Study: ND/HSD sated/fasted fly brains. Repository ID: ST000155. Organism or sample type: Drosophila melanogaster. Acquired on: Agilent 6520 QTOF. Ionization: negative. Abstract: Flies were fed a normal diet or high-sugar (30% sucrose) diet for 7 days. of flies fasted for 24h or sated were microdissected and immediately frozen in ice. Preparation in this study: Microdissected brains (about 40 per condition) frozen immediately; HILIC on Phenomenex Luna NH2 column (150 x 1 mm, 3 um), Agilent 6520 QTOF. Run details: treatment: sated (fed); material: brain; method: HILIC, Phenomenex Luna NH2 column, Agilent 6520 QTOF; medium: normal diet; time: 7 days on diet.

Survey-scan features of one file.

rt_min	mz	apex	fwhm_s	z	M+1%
11.25	562.931	9.9e3	45	-	-
11.25	560.933	9.7e3	45	-	-
11.25	586.892	4.9e3	29	-	-
11.25	700.877	4.6e3	39	-	-
11.25	760.821	4.5e3	18	-	-
11.25	680.826	3.8e3	19	-	-
11.27	154.104	9.3e3	13	-	-
11.27	480.935	8.9e3	34	-	-
11.27	642.925	8.1e3	38	-	-
11.27	644.926	7.3e3	17	-	-
11.27	644.845	5.3e3	17	-	-
11.27	596.833	4.5e3	10	-	-
11.27	760.809	4.2e3	12	-	-
11.28	256.977	9.6e3	54	-	-
11.28	296.970	5.3e3	36	-	-
11.28	618.881	4.9e3	31	-	-
11.28	444.940	4.8e3	40	-	-
11.28	378.972	4.5e3	47	-	-
11.28	232.934	4.4e3	20	-	-
11.28	562.849	4.0e3	22	-	-
11.30	314.935	1.2e4	34	-	-
11.30	258.975	6.6e3	52	-	-
11.30	536.889	5.6e3	35	-	-
11.30	318.930	4.1e3	35	-	-
11.32	478.935	9.2e3	38	-	-
11.32	173.000	4.5e3	15	-	-
11.32	504.893	3.8e3	40	-	-
11.32	676.836	3.7e3	36	-	-
11.33	620.867	6.7e3	8	-	-
11.33	678.825	5.4e3	17	-	-
11.33	460.971	4.7e3	71	-	-
11.33	632.981	4.5e3	13	-	-
11.33	622.880	3.6e3	15	-	-
11.35	396.936	8.9e3	39	-	-
11.35	538.888	7.5e3	33	-	-
11.35	618.885	4.9e3	14	-	-
11.35	596.843	4.8e3	18	-	-
11.35	502.896	4.1e3	39	-	-
11.38	806.002	1.7e4	74	-	-
11.38	119.075	9.7e3	74	-	-
11.38	398.933	8.7e3	37	-	-
11.40	540.884	3.8e3	25	-	-
11.45	316.933	1.2e4	35	-	-
11.45	656.783	3.8e3	19	-	-
11.46	456.891	6.0e3	25	-	-
11.46	294.886	4.8e3	22	-	-
11.46	654.792	3.9e3	30	-	-
11.46	372.892	3.8e3	23	-	-
11.48	290.892	8.2e3	23	-	-
11.48	454.890	4.2e3	26	-	-
11.48	490.801	3.8e3	19	-	-
11.50	292.889	1.0e4	23	-	-
11.50	514.844	5.7e3	24	-	-
11.50	234.931	4.1e3	29	-	-
11.50	596.757	3.7e3	9	-	-
11.51	584.897	6.4e3	4	-	-
11.53	92.965	3.0e4	31	-	-
11.53	150.928	8.0e3	15	-	-
11.53	210.885	5.8e3	12	-	-
11.53	250.878	4.3e3	13	-	-
11.56	119.016	1.8e4	21	-	-
11.56	320.994	4.7e3	16	-	-
11.56	296.954	4.3e3	17	-	-
11.58	316.914	1.0e4	20	-	-
11.58	422.942	7.0e3	13	-	-
11.58	364.995	6.7e3	13	-	-
11.58	142.066	6.4e3	17	1	17
11.58	514.792	4.8e3	7	-	-
11.58	490.755	4.3e3	16	-	-
11.58	454.851	3.9e3	14	-	-
11.58	372.865	3.8e3	20	-	-
11.58	318.910	3.7e3	19	-	-
11.60	232.927	4.0e3	24	-	-
11.61	374.862	5.2e3	24	-	-
11.63	294.871	5.1e3	25	-	-
11.65	290.877	7.8e3	23	-	-
11.65	250.870	5.2e3	32	-	-
11.65	548.619	3.8e3	18	-	-
11.65	550.617	3.7e3	19	-	-
11.70	514.798	3.8e3	11	-	-
11.71	979.891	1.1e5	34	-	-
11.71	805.904	1.1e4	29	-	-
11.71	119.082	5.8e3	32	-	-
11.71	999.790	4.4e3	32	1	24
11.73	1147.996	3.8e3	33	-	-
11.75	94.971	2.5e4	32	-	-
11.76	793.359	5.1e3	27	-	-
11.76	825.315	4.1e3	27	-	-
11.76	248.873	4.0e3	29	-	-
11.78	258.960	6.0e3	32	-	-
11.78	1088.056	4.9e3	36	-	-
11.78	1001.789	4.8e3	26	1	26
11.78	913.227	4.1e3	33	-	-
11.78	911.231	4.0e3	35	-	-
11.80	914.225	4.6e3	34	1	39
11.80	1029.115	3.7e3	37	-	-
11.80	1087.057	3.7e3	33	-	-
11.80	822.325	3.7e3	27	-	-
11.80	1057.088	3.6e3	33	1	95
11.81	970.172	8.0e3	34	-	-
11.81	974.166	3.6e3	34	-	-
11.83	968.176	6.5e3	34	1	61
11.83	999.145	4.1e3	34	-	-
11.85	795.350	5.3e3	26	-	-
11.86	1026.120	5.7e3	34	1	56
11.86	800.335	5.6e3	24	1	18
11.86	1086.060	5.3e3	36	-	-
11.86	824.318	5.1e3	27	-	-
11.86	823.318	4.8e3	26	-	-
11.86	1146.000	4.7e3	34	-	-
11.86	765.376	4.7e3	22	-	-
11.86	971.171	4.1e3	35	-	-
11.88	736.401	9.5e3	25	-	-
11.88	1028.116	7.7e3	34	-	-
11.88	734.404	7.4e3	25	1	52
11.88	852.290	7.4e3	25	1	66
11.88	674.464	5.3e3	24	-	-
11.88	766.374	5.2e3	28	-	-
11.88	520.254	5.2e3	10	1	28
11.88	883.258	4.9e3	26	-	-
11.88	96.969	4.6e3	32	-	-
11.88	826.315	3.7e3	21	-	-
11.88	650.484	3.7e3	26	-	-
11.90	796.341	1.8e4	25	-	-
11.90	680.453	8.0e3	24	1	25
11.90	912.228	6.5e3	35	-	-
11.90	765.372	4.8e3	24	-	-
11.90	882.262	4.4e3	27	-	-
11.91	910.232	5.7e3	35	-	-
11.91	677.458	5.7e3	24	-	-
11.91	1032.109	4.8e3	34	-	-
11.93	792.348	1.6e4	25	-	-
11.93	738.398	7.3e3	24	-	-
11.93	1000.143	4.0e3	37	-	-
11.95	798.338	1.2e4	24	-	-
11.95	972.169	6.3e3	34	-	-
11.95	648.488	4.8e3	20	-	-
11.95	740.395	4.0e3	25	-	-
11.96	676.460	1.0e4	24	-	-
11.96	208.885	9.4e3	29	-	-
11.96	647.488	4.5e3	22	-	-
11.96	764.379	4.0e3	26	-	-
11.96	737.401	4.0e3	26	-	-
11.96	884.256	3.8e3	35	-	-
11.98	794.345	2.1e4	25	-	-
11.98	272.827	1.6e4	23	-	-
11.98	620.511	1.4e4	23	1	20
11.98	564.562	1.4e4	22	-	-
11.98	678.456	1.2e4	24	1	35
11.98	324.786	1.0e4	22	-	-
11.98	1030.113	6.9e3	34	-	-
11.98	388.726	5.7e3	20	-	-
11.98	566.559	5.3e3	23	-	-
11.98	881.259	4.3e3	35	-	-
11.98	850.294	4.1e3	26	-	-
12.00	270.830	4.6e4	24	-	-
12.00	266.837	4.3e4	24	-	-
12.00	328.780	1.6e4	21	-	-
12.00	446.672	1.5e4	21	-	-
12.00	210.882	1.1e4	29	-	-
12.00	790.353	7.4e3	26	-	-
12.00	330.776	7.0e3	22	-	-
12.00	556.576	6.3e3	24	-	-
12.00	1144.000	4.3e3	26	-	-
12.00	767.371	3.9e3	25	-	-
12.01	980.893	2.4e4	34	1	19
12.01	1039.897	5.2e3	35	-	-
12.03	678.431	1.3e4	10	1	33
12.03	676.434	9.7e3	10	-	-
12.03	734.383	7.0e3	10	-	-
12.03	765.354	4.9e3	10	-	-
12.03	824.301	4.4e3	10	-	-
12.03	619.484	3.8e3	10	-	-
12.06	674.437	4.7e3	10	-	-
12.06	882.250	3.9e3	10	-	-
12.06	856.271	3.8e3	10	1	45
12.08	794.328	2.1e4	10	-	-
12.08	272.782	1.8e4	10	-	-
12.08	620.481	1.5e4	10	1	17
12.08	616.487	9.6e3	10	-	-
12.08	736.380	8.9e3	10	1	47
12.08	498.592	8.1e3	10	-	-
12.08	852.276	6.8e3	10	1	64
12.08	118.976	5.7e3	10	-	-
12.08	677.433	4.6e3	10	-	-
12.08	825.299	4.2e3	10	-	-
12.08	793.342	3.9e3	10	-	-
12.10	268.789	7.8e4	10	-	-
12.10	266.792	4.9e4	10	-	-
12.10	92.936	3.9e4	10	-	-
12.10	560.535	3.1e4	10	-	-
12.10	94.933	2.8e4	10	-	-
12.10	444.636	2.7e4	10	-	-
12.10	562.532	2.5e4	10	-	-
12.10	504.583	2.3e4	10	-	-
12.10	796.324	2.0e4	10	-	-
12.10	446.633	1.7e4	10	-	-
12.10	618.484	1.6e4	10	-	-
12.10	386.687	1.1e4	10	-	-
12.10	440.642	9.1e3	10	-	-
12.10	330.733	7.9e3	10	-	-
12.10	680.427	7.7e3	10	1	22
12.10	556.541	6.9e3	10	-	-
12.10	388.683	6.6e3	10	-	-
12.10	382.693	6.0e3	10	-	-
12.10	648.458	5.1e3	10	-	-
12.10	850.281	4.2e3	10	-	-
12.10	647.460	4.0e3	10	-	-
12.10	767.351	3.8e3	10	-	-
12.13	152.884	2.0e4	24	-	-
12.13	154.881	7.2e3	24	-	-
12.15	270.786	5.1e4	10	-	-
12.15	500.589	2.4e4	10	-	-
12.15	326.740	2.3e4	10	-	-
12.15	442.639	2.3e4	10	-	-
12.15	384.690	1.3e4	10	-	-
12.15	766.352	4.2e3	6	-	-
12.15	96.930	4.2e3	10	-	-
12.15	823.303	3.7e3	10	-	-
12.16	564.528	1.5e4	10	-	-
12.16	210.838	1.3e4	10	-	-
12.16	212.835	6.2e3	10	-	-
12.16	624.474	3.9e3	10	-	-
12.21	765.443	3.8e3	13	-	-
12.21	766.442	3.8e3	13	-	-
12.23	620.546	1.4e4	13	1	20
12.23	564.584	1.3e4	13	-	-
12.23	384.717	1.1e4	13	-	-
12.23	854.377	5.4e3	13	1	47
12.23	972.293	5.2e3	17	-	-
12.23	1026.256	4.7e3	17	-	-
12.23	96.922	4.6e3	13	-	-
12.23	824.401	3.7e3	13	-	-
12.25	560.590	2.8e4	13	-	-
12.25	502.631	2.7e4	13	-	-
12.25	794.421	1.9e4	13	-	-
12.25	796.419	1.6e4	13	1	14
12.25	792.424	1.3e4	13	1	27
12.25	506.625	1.0e4	13	-	-
12.25	676.507	9.0e3	13	1	45
12.25	440.678	8.9e3	13	-	-
12.25	556.595	6.0e3	13	-	-
12.25	624.540	3.8e3	13	-	-
12.25	508.622	3.7e3	13	-	-
12.26	268.800	7.7e4	13	-	-
12.26	270.797	5.0e4	13	-	-
12.26	266.803	4.7e4	13	-	-
12.26	92.928	3.7e4	13	-	-
12.26	326.759	2.1e4	13	-	-
12.26	272.794	1.7e4	13	-	-
12.26	618.548	1.4e4	13	-	-
12.26	210.842	1.3e4	13	-	-
12.26	616.552	8.2e3	13	1	30
12.26	448.667	6.7e3	13	-	-
12.26	852.381	5.6e3	13	-	-
12.26	647.528	4.1e3	13	-	-
12.26	674.510	3.8e3	13	-	-
12.28	94.925	2.4e4	13	-	-
12.28	500.634	2.1e4	13	-	-
12.28	150.886	1.9e4	12	-	-
12.28	446.669	1.6e4	13	-	-
12.28	680.501	6.7e3	13	-	-
12.28	212.838	6.2e3	13	-	-
12.28	388.711	5.9e3	13	-	-
12.28	382.720	4.7e3	13	-	-
12.30	504.628	2.0e4	13	-	-
12.30	330.753	7.9e3	13	-	-
12.31	805.985	1.1e4	13	1	18
12.31	119.036	8.1e3	13	1	9
12.31	966.002	4.1e3	23	1	72
12.33	957.970	1.3e4	16	1	24
12.33	208.844	9.7e3	13	-	-
12.33	982.998	4.1e3	68	1	23
12.35	324.762	1.1e4	13	-	-
12.38	955.973	3.7e4	17	1	21
12.40	1033.987	6.6e3	20	1	21
12.40	258.921	4.7e3	13	1	22
12.45	678.531	8.5e3	4	-	-
12.45	736.485	6.2e3	4	-	-
12.45	218.147	5.0e3	3	-	-
12.45	738.482	4.6e3	4	-	-
12.45	852.395	4.1e3	4	-	-
12.45	912.349	3.8e3	4	-	-
12.48	250.878	5.4e3	8	-	-
12.48	314.935	3.9e3	15	-	-
12.50	316.932	3.7e3	14	-	-
12.51	256.894	5.0e3	16	-	-
12.51	258.892	4.6e3	16	-	-
12.53	281.020	7.9e3	30	-	-
12.53	338.978	6.2e3	19	-	-
12.53	199.016	4.0e3	29	-	-
12.53	502.977	3.7e3	24	-	-
12.55	340.976	4.3e3	18	-	-
12.56	363.022	1.3e4	29	-	-
12.56	445.022	8.7e3	26	1	12
12.56	232.967	5.2e3	11	-	-
12.56	296.969	3.6e3	20	-	-
12.58	117.012	3.3e4	35	1	4
12.58	420.978	4.8e3	19	-	-
12.58	364.937	3.8e3	23	-	-
12.58	422.977	3.7e3	17	-	-
12.60	321.014	7.4e3	32	-	-
12.60	365.019	4.5e3	25	-	-
12.65	403.017	5.9e3	34	-	-
12.65	527.019	5.0e3	32	-	-
12.66	280.939	4.1e3	27	-	-
12.68	362.940	4.3e3	29	-	-
12.70	444.940	4.0e3	26	-	-
12.71	526.937	4.1e3	26	-	-
12.73	806.002	1.4e4	50	-	-
12.73	119.075	7.3e3	50	-	-
12.75	305.066	2.8e4	47	-	-
12.75	551.062	6.7e3	39	-	-
12.78	469.065	1.3e4	46	1	19
12.78	485.015	4.3e3	28	-	-
12.80	468.982	7.5e3	35	-	-
12.80	550.980	6.2e3	34	1	18
12.80	632.968	3.9e3	33	1	17
12.81	386.983	8.9e3	39	1	11
12.83	59.047	4.3e4	48	-	-
12.83	387.066	2.7e4	47	1	13
12.83	304.983	8.3e3	39	-	-
12.83	222.980	4.9e3	42	-	-
12.83	590.973	3.6e3	24	-	-
12.85	344.978	3.7e3	22	-	-
12.86	508.977	4.8e3	25	1	16
12.90	223.063	1.7e4	47	1	8
12.90	509.054	6.2e3	24	-	-
12.91	141.058	2.2e5	48	1	5
12.91	345.057	1.9e4	43	-	-
12.91	427.056	1.2e4	40	-	-
12.91	181.052	6.4e3	44	-	-
12.93	1040.036	1.0e4	4	1	27
12.95	575.023	9.2e3	35	1	18
12.95	615.010	4.7e3	27	-	-
12.96	493.026	1.3e4	33	-	-
13.01	411.027	2.2e4	33	-	-
13.01	263.056	6.7e3	43	-	-
13.03	451.017	8.9e3	29	1	17
13.03	533.015	7.9e3	31	-	-
13.03	426.986	3.6e3	7	-	-
13.08	516.987	5.4e3	26	-	-
13.08	598.981	3.8e3	31	-	-
13.11	329.027	2.2e4	32	1	9
13.11	434.987	6.7e3	24	-	-
13.15	247.024	2.0e4	32	-	-
13.16	177.026	1.5e4	30	1	9
13.18	516.949	5.2e3	23	-	-
13.18	304.938	4.1e3	30	-	-
13.18	362.974	3.6e3	25	-	-
13.20	369.018	1.0e4	28	1	11
13.21	287.017	9.2e3	23	-	-
13.21	352.987	6.2e3	23	-	-
13.23	450.977	9.0e3	26	-	-
13.25	434.947	6.2e3	36	-	-
13.25	263.011	6.1e3	33	-	-
13.28	176.983	1.5e4	117	-	-
13.30	280.969	3.7e3	47	-	-
13.31	181.008	6.1e3	42	-	-
13.35	286.973	8.5e3	55	-	-
13.43	204.970	5.7e3	77	-	-
13.46	352.944	7.3e3	52	-	-
13.48	310.932	3.7e3	48	-	-
13.53	270.940	5.3e3	74	-	-
13.53	427.007	4.5e3	8	-	-
13.58	198.965	4.4e3	126	-	-
13.90	1040.037	8.3e3	7	-	-
14.05	173.104	5.6e3	103	1	9
14.35	195.051	1.5e4	14	1	11
14.55	122.967	4.6e3	135	-	-
14.56	188.939	1.4e4	125	-	-
14.56	228.931	5.0e3	97	-	-
14.58	116.963	6.0e3	134	-	-
14.61	294.902	6.4e3	105	-	-
14.98	194.939	3.7e3	122	-	-
15.46	154.012	1.8e4	15	-	-
15.48	132.030	4.2e4	15	1	6
15.51	169.985	4.8e3	16	-	-
15.71	146.045	4.5e4	13	1	7
15.73	168.027	1.3e4	14	1	8
15.75	128.035	5.6e3	16	-	-
15.76	184.001	5.1e3	15	-	-
15.78	540.053	7.0e3	15	1	24
15.81	662.101	4.3e3	13	1	31
16.03	204.913	8.3e3	142	-	-
16.38	138.941	5.7e3	151	-	-
16.45	220.887	6.8e3	115	-	-
16.66	132.936	4.1e3	144	-	-
17.21	140.011	4.0e3	10	-	-
18.25	154.947	1.9e4	150	-	-
18.26	136.937	5.7e3	89	1	11
18.33	306.076	1.2e4	17	1	17
18.61	310.901	3.7e3	37	1	26
18.65	248.972	6.8e3	8	-	-
18.66	172.957	2.6e4	185	-	-
18.66	232.924	1.9e4	49	-	-
18.66	329.030	1.7e4	8	1	14
18.66	292.891	7.3e3	41	-	-
18.66	286.912	5.3e3	21	-	-
18.68	351.012	6.1e3	7	1	14
